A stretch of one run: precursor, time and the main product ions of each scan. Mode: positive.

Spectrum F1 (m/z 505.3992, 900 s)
peak_mz: [361.4002,371.1596,385.2154,407.4179,417.2574,420.8884,431.2512,445.3378,447.2401,469.4167,487.2989,488.3169,496.7401,497.3700]
relInt: [0.12,0.11,0.12,0.09,0.15,0.10,0.08,0.19,0.23,0.15,1.00,0.17,0.73,0.29]

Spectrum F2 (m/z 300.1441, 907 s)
peak_mz: [99.1057,111.9352,114.0433,125.8741,195.2074,209.1259,212.1536,224.2570,240.0622,244.1963,254.1967,268.1104,282.2505,283.1763]
relInt: [0.11,0.21,0.08,0.20,0.20,0.17,0.31,0.09,0.13,0.12,0.29,0.09,1.00,0.90]

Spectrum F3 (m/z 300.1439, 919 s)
peak_mz: [88.0162,125.1017,138.9660,173.8370,180.1398,186.1832,215.1777,219.7769,228.1084,241.1833,242.2543,254.1160,282.1038,283.1364]
relInt: [0.07,0.07,0.05,0.06,0.05,0.08,0.09,0.08,0.07,0.14,0.10,0.22,0.61,1.00]

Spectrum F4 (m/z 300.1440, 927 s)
peak_mz: [109.0752,110.9899,168.0782,212.2227,223.0195,239.1579,240.1457,243.0125,243.9647,264.0137,272.2676,282.1733,283.1327,291.1885]
relInt: [0.05,0.11,0.09,0.07,0.07,0.05,0.19,0.12,0.07,0.23,0.08,0.97,1.00,0.11]

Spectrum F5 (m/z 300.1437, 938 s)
peak_mz: [114.0304,126.9915,152.1123,167.1414,168.0645,190.1653,240.2649,242.2380,252.1689,258.0990,265.0677,281.0298,282.1676,283.1901]
relInt: [0.16,0.12,0.14,0.16,0.15,0.11,0.27,0.11,0.12,0.42,0.28,0.13,0.65,1.00]

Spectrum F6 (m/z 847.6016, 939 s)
peak_mz: [221.9423,442.2244,553.3423,687.6312,703.3044,746.3447,762.2289,762.9835,787.4711,788.4924,789.3258,790.3440,829.4575,830.3907]
relInt: [0.21,0.18,0.23,0.28,0.31,0.29,0.31,0.44,0.69,0.76,0.43,0.19,1.00,0.41]

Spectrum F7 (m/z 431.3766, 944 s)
peak_mz: [163.0587,165.0466,166.0378,167.0178,191.0620,205.0938,206.1010,207.0848,219.0937,220.1184,402.3356,403.3408,412.3530,413.3313]
relInt: [0.12,1.00,0.69,0.55,0.11,0.20,0.17,0.11,0.10,0.11,0.36,0.25,0.29,0.41]

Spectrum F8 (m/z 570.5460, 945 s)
peak_mz: [134.9602,149.0418,207.1281,225.1072,254.2086,271.2484,272.2099,328.2410,371.1522,496.4661,513.1862,514.1605,552.3821,553.3551]
relInt: [0.09,0.10,0.07,0.48,0.19,0.07,1.00,0.12,0.11,0.13,0.12,0.48,0.13,0.27]

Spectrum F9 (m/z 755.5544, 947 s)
peak_mz: [95.0853,109.1010,125.0000,184.0733,185.0770,225.2217,272.2964,299.2582,359.3287,570.5475]
relInt: [0.04,0.03,0.03,1.00,0.14,0.05,0.07,0.04,0.04,0.69]

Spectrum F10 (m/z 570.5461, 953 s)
peak_mz: [120.9979,123.0605,135.0479,137.0198,148.9773,207.1749,225.1463,254.2185,271.3219,272.2795,272.9897,328.3425,496.4987,553.3933]
relInt: [0.04,0.06,0.13,0.05,0.07,0.05,0.49,0.23,0.08,1.00,0.05,0.16,0.15,0.06]

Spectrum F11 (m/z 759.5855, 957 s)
peak_mz: [92.0375,149.0446,171.2079,184.0733,185.0772,268.7798,331.3115,480.4950,522.6114,539.1874,671.5569,676.3766]
relInt: [0.06,0.07,0.06,1.00,0.16,0.05,0.05,0.07,0.06,0.06,0.06,0.07]

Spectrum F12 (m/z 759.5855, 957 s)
peak_mz: [184.0243,281.0497,503.1389,504.1382,570.7097,574.5991,618.8632,638.1816,697.4915,699.5314,700.3819,701.4749,741.6777,742.5161]
relInt: [0.58,0.35,0.28,0.29,0.26,0.25,0.23,0.33,0.32,0.64,0.80,0.96,1.00,0.88]

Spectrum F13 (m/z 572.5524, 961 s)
peak_mz: [123.0467,135.0120,136.0152,149.0785,225.1601,226.1784,254.2994,255.2880,272.2746,273.2806,274.2628,328.3217,329.3066,497.4828]
relInt: [0.07,0.11,0.08,0.06,0.45,0.37,0.18,0.20,0.96,1.00,0.10,0.13,0.20,0.19]

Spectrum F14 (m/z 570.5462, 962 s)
peak_mz: [121.0139,122.9830,135.0055,137.0432,149.0563,151.0877,207.0900,225.1629,254.2510,271.3147,272.2697,273.2687,328.2559,496.4329]
relInt: [0.06,0.09,0.10,0.06,0.07,0.06,0.05,0.49,0.24,0.08,1.00,0.06,0.20,0.13]

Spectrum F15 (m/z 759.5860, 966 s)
peak_mz: [184.0128,281.0389,429.0707,503.1189,504.0707,571.3699,635.4391,697.5301,699.4827,700.4651,701.3712,723.3356,741.4122,742.5174]
relInt: [0.37,0.48,0.26,0.23,0.20,0.21,0.21,0.30,0.70,0.56,0.76,0.20,1.00,0.58]

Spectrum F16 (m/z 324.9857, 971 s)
peak_mz: [137.1570,151.0746,181.1028,195.0863,207.0455,265.2935,267.1610,279.2054,280.0091,281.3175,295.1235,297.2140,306.2155,307.2520]
relInt: [0.12,0.09,0.10,0.19,0.13,0.29,0.27,0.15,0.10,0.09,0.11,0.11,0.36,1.00]

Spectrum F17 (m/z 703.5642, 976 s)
peak_mz: [183.9983,184.9816,185.9882,684.4855,685.4779]
relInt: [1.00,0.29,0.12,0.04,0.15]

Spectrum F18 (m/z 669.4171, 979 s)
peak_mz: [235.0290,267.8753,311.2976,413.1946,425.2416,439.2426,465.5479,544.3965,545.5549,577.0392,578.3962,587.8462,611.2607,651.6066]
relInt: [0.03,0.03,0.07,0.05,0.05,0.05,0.05,0.09,0.11,0.05,0.03,0.06,1.00,0.14]

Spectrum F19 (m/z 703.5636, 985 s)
peak_mz: [184.0113,184.9887,186.0018,685.4957]
relInt: [1.00,0.35,0.14,0.17]

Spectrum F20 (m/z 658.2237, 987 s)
peak_mz: [163.0605,237.0795,238.0800,239.0759,311.0982,313.0952]
relInt: [0.07,1.00,0.30,0.41,0.05,0.04]

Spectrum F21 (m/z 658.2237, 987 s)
peak_mz: [237.0448,238.1068,239.0631,608.3641,609.1478]
relInt: [0.10,0.05,0.05,0.12,1.00]

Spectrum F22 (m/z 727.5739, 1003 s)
peak_mz: [183.9542,709.4498]
relInt: [1.00,0.15]

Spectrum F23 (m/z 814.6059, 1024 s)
peak_mz: [138.1793,146.9816,184.0732,323.7850,333.1508,462.3217,466.4052,513.2300,578.1996,609.4888,631.4694,641.2960,719.7773,755.4567]
relInt: [0.03,0.45,0.57,0.03,0.03,0.03,0.03,0.06,0.03,0.22,1.00,0.04,0.04,0.12]

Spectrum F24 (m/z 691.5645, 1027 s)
peak_mz: [124.9997,184.0733,185.0769,186.0777]
relInt: [0.04,1.00,0.28,0.12]

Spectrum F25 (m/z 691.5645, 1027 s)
peak_mz: [184.0203,185.0184,185.9926,593.4731,672.5020,673.4879]
relInt: [1.00,0.30,0.13,0.05,0.03,0.13]

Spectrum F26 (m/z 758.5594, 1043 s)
peak_mz: [184.0325,185.0236,186.0156]
relInt: [1.00,0.28,0.10]

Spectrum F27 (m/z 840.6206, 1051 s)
peak_mz: [502.3425,657.4065,780.4291,781.4468,782.5992,804.5177,805.5162,808.4731,820.5387]
relInt: [0.10,0.10,0.10,0.37,1.00,0.07,0.07,0.05,0.04]

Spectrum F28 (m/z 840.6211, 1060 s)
peak_mz: [184.0701,502.3965,544.3702,657.4413,699.6000,729.4818,753.5842,778.5455,780.6102,781.4620,782.5366,804.5637,805.6257,808.5761]
relInt: [0.07,0.11,0.05,0.12,0.08,0.05,0.07,0.07,0.20,0.71,1.00,0.11,0.06,0.15]

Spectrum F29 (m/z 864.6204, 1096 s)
peak_mz: [520.4864,521.5388,522.4642,540.4385,703.5945,805.3568,806.4598,846.5186]
relInt: [0.07,0.06,0.14,0.03,0.08,0.03,1.00,0.67]

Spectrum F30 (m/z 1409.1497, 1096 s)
peak_mz: [703.5702,704.5754,705.5758,706.5553,718.5883,886.6836,887.6501,888.6128,889.5924]
relInt: [0.63,1.00,0.62,0.16,0.04,0.31,0.62,0.60,0.17]

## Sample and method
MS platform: LTQ Velos ETD
Study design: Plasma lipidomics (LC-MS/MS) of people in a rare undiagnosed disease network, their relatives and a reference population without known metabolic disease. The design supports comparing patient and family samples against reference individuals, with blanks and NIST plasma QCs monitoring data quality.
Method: LC-MS/MS lipidomics positive mode
Run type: pooled QC
Dataset: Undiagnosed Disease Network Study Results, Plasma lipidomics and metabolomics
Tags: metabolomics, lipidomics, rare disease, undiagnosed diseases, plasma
